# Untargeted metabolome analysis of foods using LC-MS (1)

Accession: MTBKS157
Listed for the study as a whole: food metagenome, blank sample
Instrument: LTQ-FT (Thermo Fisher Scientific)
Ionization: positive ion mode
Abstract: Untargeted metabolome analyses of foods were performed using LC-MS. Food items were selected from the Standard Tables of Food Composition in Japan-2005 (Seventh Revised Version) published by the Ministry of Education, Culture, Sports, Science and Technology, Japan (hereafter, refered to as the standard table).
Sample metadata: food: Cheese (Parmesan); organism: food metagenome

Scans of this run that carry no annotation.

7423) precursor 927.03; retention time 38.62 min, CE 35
m/e  relative abundance
778.26  24
810.05  22
810.79  78
811.79  38
826.38  32
848.02  23
881.61  23
892.37  21
893.22  20
898.90  53
899.94  22
903.11  100
910.89  24
913.53  24

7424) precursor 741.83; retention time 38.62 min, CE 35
m/e  relative abundance
713.40  21
714.99  18
720.13  17
722.31  18
723.72  15
727.12  44
729.66  19
731.49  66
732.71  100

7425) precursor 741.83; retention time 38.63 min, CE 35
m/e  relative abundance
406.06  15
583.69  19
692.60  20
709.10  17
711.13  31
720.12  28
721.90  38
724.33  15
727.04  47
729.08  15
729.77  23
731.34  100
732.66  63

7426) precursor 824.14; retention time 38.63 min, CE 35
m/e  relative abundance
405.97  38
745.42  29
774.38  27
799.89  31
810.56  100
811.56  91
812.55  45
814.51  49

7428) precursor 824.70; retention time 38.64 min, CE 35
m/e  relative abundance
405.98  23
759.80  20
777.87  19
793.00  15
805.82  17
806.94  15
808.89  17
810.52  100
811.73  71
812.70  24
813.92  28

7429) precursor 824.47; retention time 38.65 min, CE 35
m/e  relative abundance
405.96  20
745.40  19
756.10  18
760.31  14
778.25  28
795.50  36
797.76  17
799.78  20
805.22  31
810.48  100
811.49  66
812.56  38
814.07  13

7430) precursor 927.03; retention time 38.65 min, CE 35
m/e  relative abundance
810.60  84
811.65  50
847.71  33
881.55  47
892.97  76
897.25  42
902.75  100
906.10  38
908.01  30
908.95  67

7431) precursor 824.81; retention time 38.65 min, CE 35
m/e  relative abundance
405.99  20
778.53  26
779.39  18
792.35  22
799.18  24
800.16  33
805.40  26
810.59  100
811.54  66
812.35  52
813.88  19

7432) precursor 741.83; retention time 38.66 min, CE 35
m/e  relative abundance
583.87  19
692.46  20
708.51  22
711.03  18
719.66  19
721.69  26
724.61  19
729.66  44
730.79  32
731.43  24
732.59  100

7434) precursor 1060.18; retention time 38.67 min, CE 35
m/e  relative abundance
810.52  54
892.41  27
909.21  31
923.59  44
962.56  36
988.13  26
990.39  52
1001.38  62
1010.53  49
1013.73  27
1017.83  92
1022.63  34
1027.60  100
1036.56  34

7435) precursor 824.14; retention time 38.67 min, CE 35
m/e  relative abundance
745.08  17
778.87  19
795.17  18
797.17  23
800.10  36
803.18  15
805.63  19
809.72  17
810.54  81
811.74  100
812.85  35

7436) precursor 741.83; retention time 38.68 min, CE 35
m/e  relative abundance
405.97  26
708.62  40
711.10  41
713.47  22
714.43  29
726.00  26
726.97  68
727.90  24
729.12  25
730.01  20
731.32  75
732.64  100

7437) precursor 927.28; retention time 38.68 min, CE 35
m/e  relative abundance
810.53  100
811.58  49
821.36  49
842.02  58
889.93  47
892.60  48
903.14  88
908.97  77
914.12  97

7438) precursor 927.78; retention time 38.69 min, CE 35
m/e  relative abundance
770.17  33
784.97  28
810.57  100
811.69  35
820.76  35
880.74  36
892.63  43
902.22  44
903.01  66
908.38  28
913.85  33

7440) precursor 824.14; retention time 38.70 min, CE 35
m/e  relative abundance
405.83  17
795.31  41
799.59  40
804.75  16
810.51  100
811.60  72
813.57  25

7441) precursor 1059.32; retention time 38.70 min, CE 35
m/e  relative abundance
810.50  56
811.56  50
892.54  70
923.60  48
962.39  61
963.13  36
989.72  54
1001.41  94
1017.03  77
1017.99  79
1022.71  40
1024.94  38
1027.37  100
1028.06  52
1043.61  43
1045.06  48
1046.27  40

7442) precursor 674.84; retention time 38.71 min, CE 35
m/e  relative abundance
406.09  17
550.49  26
658.59  100
661.36  61
664.53  36

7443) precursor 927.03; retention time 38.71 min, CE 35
m/e  relative abundance
810.56  100
811.53  32
859.71  37
869.33  26
881.43  36
887.74  31
890.61  33
902.85  62
913.76  53
915.03  31

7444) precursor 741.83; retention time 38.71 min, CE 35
m/e  relative abundance
406.10  14
679.16  14
711.03  25
713.25  23
714.28  25
718.91  12
723.41  42
726.82  14
729.53  56
730.32  12
731.02  42
732.73  100
734.62  24

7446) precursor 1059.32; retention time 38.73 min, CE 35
m/e  relative abundance
810.58  54
892.60  43
962.37  32
1001.45  74
1007.71  27
1015.79  27
1017.27  100
1018.22  33
1022.62  30
1027.18  65
1028.08  66
1038.63  55
1039.56  36
1041.55  38
1045.04  33
1046.14  38

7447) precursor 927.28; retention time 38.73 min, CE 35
m/e  relative abundance
777.55  27
810.63  100
811.57  47
881.33  54
887.78  25
890.16  25
892.54  54
899.02  27
902.86  51
906.25  27
908.36  43
913.89  79

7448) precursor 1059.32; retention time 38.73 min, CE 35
m/e  relative abundance
810.61  51
811.64  31
892.84  29
923.52  30
962.57  46
990.27  37
991.40  40
1001.24  41
1001.96  30
1006.41  28
1017.09  53
1017.99  65
1022.59  41
1025.02  26
1027.09  100
1027.87  26
1040.77  46

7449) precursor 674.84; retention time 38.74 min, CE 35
m/e  relative abundance
405.75  19
550.47  33
584.07  16
656.88  30
658.36  46
659.09  28
659.98  14
661.41  100
663.96  18
664.98  15
666.31  19

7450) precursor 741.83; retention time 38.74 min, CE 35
m/e  relative abundance
405.89  57
692.35  33
708.66  94
713.78  38
720.45  34
727.14  50
730.08  87
731.38  63
732.59  100
733.24  38

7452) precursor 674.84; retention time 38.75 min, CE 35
m/e  relative abundance
405.94  35
550.50  34
647.46  31
655.54  33
657.08  28
658.38  100

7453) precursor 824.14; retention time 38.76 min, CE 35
m/e  relative abundance
406.12  33
713.47  21
770.55  16
773.24  17
778.64  26
788.42  16
795.52  28
797.94  22
799.40  22
805.11  31
808.89  17
810.53  100
811.61  55
814.32  18

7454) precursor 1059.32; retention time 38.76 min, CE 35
m/e  relative abundance
810.57  59
811.66  21
892.36  34
923.62  26
948.79  20
960.21  18
962.61  43
989.73  18
1001.40  61
1002.19  26
1013.36  35
1017.81  100
1022.62  28
1027.11  52
1027.97  36
1036.80  26
1038.59  23
1044.74  18

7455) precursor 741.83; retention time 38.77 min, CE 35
m/e  relative abundance
405.92  15
587.76  9
692.57  14
713.72  12
720.02  21
727.12  18
730.32  19
731.30  19
732.69  100

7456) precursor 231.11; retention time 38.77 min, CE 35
m/e  relative abundance
130.06  3
144.07  4
158.03  42
187.03  11
188.01  22
214.05  100

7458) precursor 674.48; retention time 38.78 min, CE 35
m/e  relative abundance
405.86  32
550.47  63
633.77  30
658.63  100
659.80  36
660.51  31
661.46  75
666.05  21

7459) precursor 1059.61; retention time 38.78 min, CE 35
m/e  relative abundance
810.59  61
892.45  37
962.59  95
991.24  45
1001.12  50
1001.94  67
1013.26  27
1017.49  55
1018.13  68
1022.56  36
1023.92  39
1024.80  33
1027.06  100
1027.83  32
1037.80  47
1038.75  36

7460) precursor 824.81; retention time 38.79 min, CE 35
m/e  relative abundance
713.58  14
778.17  24
779.83  18
787.07  14
799.91  22
810.35  100
811.44  50
814.56  17

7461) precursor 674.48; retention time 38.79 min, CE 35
m/e  relative abundance
406.11  40
550.49  25
583.80  19
630.93  18
652.42  38
656.71  22
658.62  28
661.41  100
662.26  18

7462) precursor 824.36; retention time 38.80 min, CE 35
m/e  relative abundance
405.78  12
739.35  16
778.06  13
795.35  14
799.97  22
805.44  22
807.77  13
809.15  17
810.49  100
811.79  80
812.69  13
813.60  16

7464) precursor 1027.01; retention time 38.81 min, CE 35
m/e  relative abundance
810.61  90
811.61  37
923.31  65
924.25  45
960.39  75
962.71  78
982.03  43
985.00  45
987.76  31
989.82  39
992.91  33
994.58  58
1001.35  94
1002.48  40
1006.29  96
1008.46  59
1009.09  100
1013.63  35

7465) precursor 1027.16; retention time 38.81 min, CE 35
m/e  relative abundance
810.57  59
835.23  21
923.74  24
928.02  22
932.22  23
945.76  27
960.51  63
962.97  24
971.32  33
985.13  26
986.56  20
989.65  32
992.05  22
993.01  29
994.44  29
1001.06  30
1001.98  49
1006.16  37
1007.14  25
1008.75  100
1011.91  36

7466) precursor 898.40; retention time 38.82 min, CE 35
m/e  relative abundance
809.78  37
810.57  69
811.60  42
830.70  25
858.14  23
860.53  22
862.82  28
864.83  39
869.34  29
880.64  33
881.47  23
882.99  100

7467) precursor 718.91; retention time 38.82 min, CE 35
m/e  relative abundance
405.99  12
550.40  10
665.18  7
691.47  10
694.34  7
696.01  9
701.84  6
703.07  6
704.26  12
705.50  15
706.82  13
707.46  100
708.73  14
709.37  77

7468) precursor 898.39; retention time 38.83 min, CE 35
m/e  relative abundance
770.44  38
809.82  25
810.58  100
811.55  35
835.45  27
843.62  30
861.91  26
862.86  24
864.69  100
878.45  26
881.04  50
882.84  51

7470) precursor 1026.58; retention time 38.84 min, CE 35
m/e  relative abundance
810.59  57
811.52  19
835.38  23
923.41  23
932.51  21
945.53  22
959.97  16
960.73  31
962.54  23
985.38  20
986.66  16
989.89  20
992.65  23
994.41  22
1000.92  37
1001.71  60
1003.01  19
1003.78  16
1006.29  90
1008.93  100
1010.82  21
1011.72  29
